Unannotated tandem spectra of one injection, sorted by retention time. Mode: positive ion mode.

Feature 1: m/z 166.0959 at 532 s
**dominant, >70%** 166.0986
**major, 30-70%** 124.0878
**trace, <10%** 84.0432, 85.0397, 106.0656, 115.0417, 123.0567, 123.0941, 123.1119, 125.0710, 125.0885, 125.1114, 138.0521, 146.9182, 148.0854, 149.0730, 149.0917, 150.0636, 161.0031

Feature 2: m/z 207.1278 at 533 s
**dominant, >70%** 207.1243
**major, 30-70%** 165.1129
**minor, 10-30%** 83.0638, 124.0886, 148.0922, 150.0998, 166.1041, 167.1018, 191.0747, 192.1483
**trace, <10%** 115.0342, 137.0708, 163.1097, 190.1003

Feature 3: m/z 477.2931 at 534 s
**dominant, >70%** 98.9838
**minor, 10-30%** 253.0427, 267.1709, 309.1056, 363.1765, 365.1763, 421.2317, 436.3645, 477.2939
**trace, <10%** 79.8760, 99.0798, 116.9906, 124.9383, 137.0060, 142.9647, 168.0509, 190.9012, 212.1169, 266.7392, 271.0591, 284.8088, 351.1786, 366.1666, 391.8111, 434.4001, 435.3532, 440.2410, 474.2683

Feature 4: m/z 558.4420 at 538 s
**dominant, >70%** 124.0894
**minor, 10-30%** 108.0847, 124.1539, 125.0791, 208.9124, 322.2324, 515.3224, 545.3743, 556.5313, 556.9214
**trace, <10%** 81.0316, 98.9810, 126.0642, 173.1201, 175.1322, 222.9645, 255.1479, 279.2352, 285.9839, 367.3606, 370.3537, 387.0673, 417.7370, 484.7402, 509.2811, 555.3925, 556.2621, 556.3669

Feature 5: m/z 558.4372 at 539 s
**dominant, >70%** 124.0872
**minor, 10-30%** 123.0937, 126.0649
**trace, <10%** 84.0446, 98.9847, 122.0698, 125.0802, 135.1205, 143.1066, 158.1031, 168.0372, 175.1349, 190.9034, 224.1665, 261.1698, 279.2316, 314.1062, 372.1058, 389.0862, 393.2696, 401.4074, 435.3641, 505.0485, 542.4290, 544.4916, 555.2770, 555.3690, 556.5204

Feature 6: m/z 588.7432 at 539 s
**dominant, >70%** 586.0417
**minor, 10-30%** 81.0300, 99.0810, 117.0886, 136.0870, 151.1025, 153.0792, 154.0853, 175.1333, 185.1199, 225.9363, 244.1652, 291.1750, 310.3145, 311.2975, 332.0945, 362.2740, 371.9561, 447.2960, 546.3541, 557.9387, 558.0068, 558.2191, 571.5375, 584.8160, 585.9721, 586.4355, 587.0488

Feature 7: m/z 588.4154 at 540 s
**dominant, >70%** 558.0152, 586.0425
**major, 30-70%** 117.0920, 153.0874, 186.1157, 215.1490, 585.3985
**minor, 10-30%** 154.0970, 157.1238, 165.0379, 232.9225, 243.1251, 245.9380, 247.8323, 372.2382, 413.9807, 418.2955, 475.1783, 475.9893, 490.4791, 494.0060, 505.3102, 542.4699, 557.1502, 559.0052, 560.7111, 585.4639, 586.6136

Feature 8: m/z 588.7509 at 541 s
**dominant, >70%** 586.0500
**minor, 10-30%** 81.0315, 87.9767, 117.0924, 154.0966, 177.1382, 215.1422, 225.9277, 233.1796, 237.0673, 243.9363, 246.9223, 247.8286, 267.1800, 278.1889, 282.2823, 289.0875, 310.3166, 395.8285, 441.9725, 475.9900, 483.0793, 505.3372, 542.9337, 551.4888, 558.0290, 572.5623, 585.4128

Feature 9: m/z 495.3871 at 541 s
**dominant, >70%** 98.9841
**minor, 10-30%** 267.1724, 284.8154, 435.3550
**trace, <10%** 115.0888, 133.0917, 137.0060, 144.1369, 152.0765, 153.0022, 155.0822, 175.1483, 176.1533, 190.8995, 268.1701, 269.1775, 276.9975, 416.1952, 421.3282, 435.2672, 436.3688, 437.3605, 451.0981, 457.3318, 457.3597, 458.3411, 478.4476, 479.3618

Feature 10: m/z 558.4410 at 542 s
**dominant, >70%** 124.0870
**minor, 10-30%** 98.9853, 125.0850
**trace, <10%** 87.0456, 88.0449, 99.1078, 111.1185, 126.0658, 148.0212, 152.0465, 157.1180, 177.1250, 200.1416, 211.0605, 249.0988, 263.2599, 267.2872, 309.3466, 373.1081, 419.2314, 477.3147, 483.1845, 515.3211, 546.6776, 554.8613, 555.4292, 555.5629, 556.4434

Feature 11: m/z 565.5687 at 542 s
**dominant, >70%** 282.2818, 310.3122, 565.5706
**minor, 10-30%** 117.0932, 146.1170, 175.1375, 283.2829, 299.3070, 309.3301, 327.3327
**trace, <10%** 79.0633, 99.0789, 101.0719, 108.0880, 118.0953, 123.1188, 126.0657, 127.0235, 232.0571, 233.1753, 244.1561, 262.2541, 311.2230, 311.3156, 312.3271, 562.3986, 563.3795, 563.9799

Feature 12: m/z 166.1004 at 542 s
**dominant, >70%** 124.0876, 166.0979
**trace, <10%** 82.0248, 83.0627, 84.0493, 85.0413, 121.0744, 124.0592, 125.0732, 148.0443, 148.0842, 150.0694, 151.0094

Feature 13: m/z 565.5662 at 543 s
**dominant, >70%** 282.2795, 565.5710
**major, 30-70%** 310.3121
**minor, 10-30%** 117.0897, 175.1332, 283.2807, 299.3053, 309.3311, 311.3151, 327.3436, 563.3737
**trace, <10%** 159.1368, 167.0976, 168.0315, 170.1953, 174.1252, 180.0898, 204.1648, 207.1147, 273.7666, 281.2964, 283.2496, 300.3116, 371.2366, 376.1121, 435.3697, 562.3333, 562.3907

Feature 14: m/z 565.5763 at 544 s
**dominant, >70%** 282.2759, 310.3124
**major, 30-70%** 311.3167
**minor, 10-30%** 117.0912, 281.2946, 283.2836, 299.3104, 309.3259, 312.3157, 327.3410, 562.3273, 563.3763
**trace, <10%** 79.0636, 81.0354, 98.9831, 108.0876, 127.0893, 157.1295, 175.1307, 204.1519, 233.1676, 284.2891, 291.2140, 297.0609, 300.3043, 325.2095, 562.5413, 563.4249

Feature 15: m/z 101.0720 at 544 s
**dominant, >70%** 101.0724
**minor, 10-30%** 100.0745

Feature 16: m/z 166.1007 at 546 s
**dominant, >70%** 166.0988
**major, 30-70%** 124.0879
**trace, <10%** 83.0611, 84.0450, 125.0772, 126.0757, 138.1026, 148.0878, 148.1799, 149.0679

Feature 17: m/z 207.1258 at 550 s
**dominant, >70%** 207.1268
**major, 30-70%** 148.0865, 165.1165
**minor, 10-30%** 124.0885, 150.0683, 166.0991
**trace, <10%** 83.0591, 103.0486, 126.0679, 149.0452, 149.0889, 189.1543, 191.1003

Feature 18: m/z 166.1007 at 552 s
**dominant, >70%** 124.0876, 166.0984
**trace, <10%** 84.0481, 120.0808, 125.0747, 148.0849, 150.0687

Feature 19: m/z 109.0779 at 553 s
**dominant, >70%** 109.0770
**trace, <10%** 83.0595, 84.7282

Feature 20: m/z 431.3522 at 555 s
**dominant, >70%** 98.9859, 431.3476
**minor, 10-30%** 165.0936, 167.0705
**trace, <10%** 80.9706, 83.0865, 95.0866, 116.9964, 137.0653, 148.0846, 151.0828, 151.1104, 165.1636, 168.0777, 169.1926, 182.8703, 183.2144, 193.0776, 211.0534, 217.1230, 221.1177, 277.1783, 279.2731, 320.2274, 346.2727, 413.3357, 429.2856, 429.3973

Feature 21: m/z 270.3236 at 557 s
**dominant, >70%** 123.0574, 187.1248, 228.1190, 231.1251, 251.2028, 254.0883
**major, 30-70%** 85.1009, 101.0709, 102.0664, 109.0993, 135.0893, 211.0617, 227.2639, 230.1077, 230.1434, 231.0647

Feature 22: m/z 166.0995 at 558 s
**dominant, >70%** 166.0982
**major, 30-70%** 124.0878
**trace, <10%** 82.0657, 84.0454, 123.0822, 123.8750, 125.0706, 125.0927, 140.0680, 148.0894

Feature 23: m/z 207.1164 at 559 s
**dominant, >70%** 165.1137
**major, 30-70%** 148.0874, 166.0974
**minor, 10-30%** 83.0600, 124.0876, 150.0650
**trace, <10%** 80.9495, 84.0465, 121.0668, 125.0729, 149.0983, 166.1350, 167.1025, 178.0841, 189.1088, 190.0980, 191.0997, 191.1242

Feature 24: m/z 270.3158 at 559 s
**dominant, >70%** 270.3176
**minor, 10-30%** 85.1028
**trace, <10%** 101.0728, 102.0886, 109.0994, 114.0576, 126.0225, 146.0108, 149.0873, 189.1166, 190.1085, 190.9097, 196.0394, 198.1029, 204.9816, 214.1815, 225.1084, 230.1385, 231.1451, 254.1254

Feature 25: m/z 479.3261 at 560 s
**dominant, >70%** 98.9849
**major, 30-70%** 479.3260
**minor, 10-30%** 435.3607
**trace, <10%** 90.0586, 111.1255, 128.1498, 162.9098, 186.1281, 196.1392, 213.2270, 230.0566, 267.1707, 275.0506, 279.1538, 282.2739, 297.1751, 299.8303, 308.2025, 311.1358, 314.9876, 357.1504, 373.6549, 410.7646, 422.9641, 459.3086, 461.5115, 476.4049, 476.8005

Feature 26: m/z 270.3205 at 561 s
**dominant, >70%** 270.3187
**trace, <10%** 100.9937, 124.0849, 140.0535, 148.0929, 169.1040, 214.1121, 231.1225, 268.2628

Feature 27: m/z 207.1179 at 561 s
**dominant, >70%** 165.1153
**major, 30-70%** 148.0871, 166.1011
**minor, 10-30%** 124.0857, 147.0854, 149.0706, 150.0641
**trace, <10%** 80.9502, 149.1114, 163.0731, 166.1362, 190.0977

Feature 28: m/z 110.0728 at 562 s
**dominant, >70%** 110.0720
**trace, <10%** 97.9991

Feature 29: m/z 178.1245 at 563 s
**dominant, >70%** 178.1242
**minor, 10-30%** 138.0956
**trace, <10%** 119.0470, 121.0735, 123.0663, 136.0995, 161.1106

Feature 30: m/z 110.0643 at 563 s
**dominant, >70%** 87.0050, 97.0102

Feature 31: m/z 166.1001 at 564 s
**dominant, >70%** 124.0881, 166.0980
**trace, <10%** 81.0433, 83.0589, 84.0474, 85.0393, 125.0789, 148.0886

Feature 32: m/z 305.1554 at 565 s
**dominant, >70%** 305.1559
**minor, 10-30%** 190.0230, 303.1403
**trace, <10%** 113.0603, 140.0704, 212.2394, 221.0555, 236.1169, 238.1018, 258.0075, 275.1093

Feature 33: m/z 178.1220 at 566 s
**dominant, >70%** 178.1239
**minor, 10-30%** 119.0510
**trace, <10%** 91.0590, 111.0753, 120.0727, 121.0922, 135.0336, 135.0721, 136.0887, 141.0684, 149.0814, 151.1037, 155.0820, 162.0601

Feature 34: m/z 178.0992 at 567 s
**dominant, >70%** 119.0514
**major, 30-70%** 135.0627, 137.0896, 137.1134, 138.0702, 139.1132, 149.0665, 162.0830, 163.0934

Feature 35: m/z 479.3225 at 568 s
**dominant, >70%** 479.3238
**major, 30-70%** 98.9851
**trace, <10%** 80.9492, 82.9464, 87.9692, 124.9377, 177.1646, 197.9732, 209.1504, 237.0177, 249.1348, 267.1689, 269.0072, 311.1169, 312.0141, 342.8370, 436.3714, 437.4582, 461.3854, 476.3992

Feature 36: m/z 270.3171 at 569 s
**dominant, >70%** 270.3173
**trace, <10%** 85.1018, 97.0997, 121.0999, 133.9839, 147.0805, 148.0902, 149.0734, 185.0994, 187.0740, 189.1149, 211.0988, 229.0320, 230.1425, 231.1279

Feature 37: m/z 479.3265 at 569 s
**dominant, >70%** 479.3299
**major, 30-70%** 98.9844
**trace, <10%** 80.9477, 116.0873, 124.9420, 137.1251, 165.0946, 168.0375, 184.8926, 190.9100, 198.1852, 199.0783, 248.2967, 267.0850, 267.1429, 276.8689, 296.2779, 297.8280, 309.1083, 311.1335, 419.2355, 435.2726, 435.3509, 436.3708, 458.4172, 465.3730, 477.2749, 477.3894

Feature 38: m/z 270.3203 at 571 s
**dominant, >70%** 148.0872, 230.1399
**major, 30-70%** 112.1177, 149.0820, 169.0469, 230.1180

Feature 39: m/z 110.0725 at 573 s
**dominant, >70%** 110.0712
**trace, <10%** 93.0410, 97.0091, 106.0172

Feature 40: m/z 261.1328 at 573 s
**dominant, >70%** 261.1339
**minor, 10-30%** 149.0619
**trace, <10%** 93.0700, 95.0617, 118.0635, 133.1007, 137.0615, 178.1370, 195.9973, 206.0722, 220.1000, 238.8841

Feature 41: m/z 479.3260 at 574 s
**dominant, >70%** 479.3241
**minor, 10-30%** 98.9844
**trace, <10%** 117.0716, 124.9358, 151.0133, 165.9236, 170.0343, 195.1146, 205.0486, 226.9506, 250.0395, 253.0661, 267.0197, 267.1705, 268.1834, 277.0414, 282.2784, 283.1718, 309.1667, 311.1266, 331.0894, 331.3239, 334.9676, 437.3606, 447.1870, 465.3770, 476.3372, 477.3159

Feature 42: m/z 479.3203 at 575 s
**dominant, >70%** 479.3240
**minor, 10-30%** 98.9851
**trace, <10%** 87.0436, 124.9372, 139.9798, 140.0635, 166.0577, 226.9493, 237.0274, 253.0454, 267.1688, 311.1526, 312.1294, 329.0509, 329.1469, 331.1885, 338.1095, 339.2474, 350.9339, 374.2207, 411.2096, 435.3572, 440.9428, 450.4200, 476.9838, 477.2939

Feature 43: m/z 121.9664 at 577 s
**dominant, >70%** 121.0789, 122.0979
**major, 30-70%** 121.9667

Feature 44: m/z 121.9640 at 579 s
**dominant, >70%** 122.0706, 122.0966
**major, 30-70%** 121.1395
**minor, 10-30%** 121.0738, 121.9700

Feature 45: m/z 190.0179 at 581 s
**dominant, >70%** 104.0102, 130.0241
**major, 30-70%** 84.0452, 104.0457, 105.0435, 122.0172, 147.0504, 174.0701, 174.1329
**minor, 10-30%** 82.0249, 87.9773, 107.0645, 108.0435, 131.9084, 148.0893, 162.0870, 172.0915, 177.9316

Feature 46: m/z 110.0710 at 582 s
**dominant, >70%** 110.0731
**minor, 10-30%** 79.0041
**trace, <10%** 99.5152, 108.5136

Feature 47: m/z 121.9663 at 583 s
**dominant, >70%** 83.0613, 95.0620
**minor, 10-30%** 81.0437

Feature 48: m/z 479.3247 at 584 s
**dominant, >70%** 479.3280
**minor, 10-30%** 98.9851, 311.1366
**trace, <10%** 80.9494, 82.9455, 113.1361, 176.0672, 226.9437, 241.0730, 254.0558, 304.9786, 311.1880, 313.0862, 350.9916, 403.2401, 431.3651, 435.3654, 443.1855, 477.2138, 477.3107

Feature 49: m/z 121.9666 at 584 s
**dominant, >70%** 121.9667
**minor, 10-30%** 83.0599, 96.0845

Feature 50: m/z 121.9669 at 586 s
**dominant, >70%** 121.9656
**minor, 10-30%** 95.0610
**trace, <10%** 105.0718

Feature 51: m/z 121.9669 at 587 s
**dominant, >70%** 121.9674, 122.0968
**major, 30-70%** 122.0693
**minor, 10-30%** 121.0888
**trace, <10%** 121.8345, 121.9442

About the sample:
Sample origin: Homo sapiens
MS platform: maXis
Study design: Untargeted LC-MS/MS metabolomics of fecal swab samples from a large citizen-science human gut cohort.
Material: feces
Clinical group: unhealthy (not otherwise specified)
Extract: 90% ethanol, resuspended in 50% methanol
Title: AmericanGut3K dataset
MassIVE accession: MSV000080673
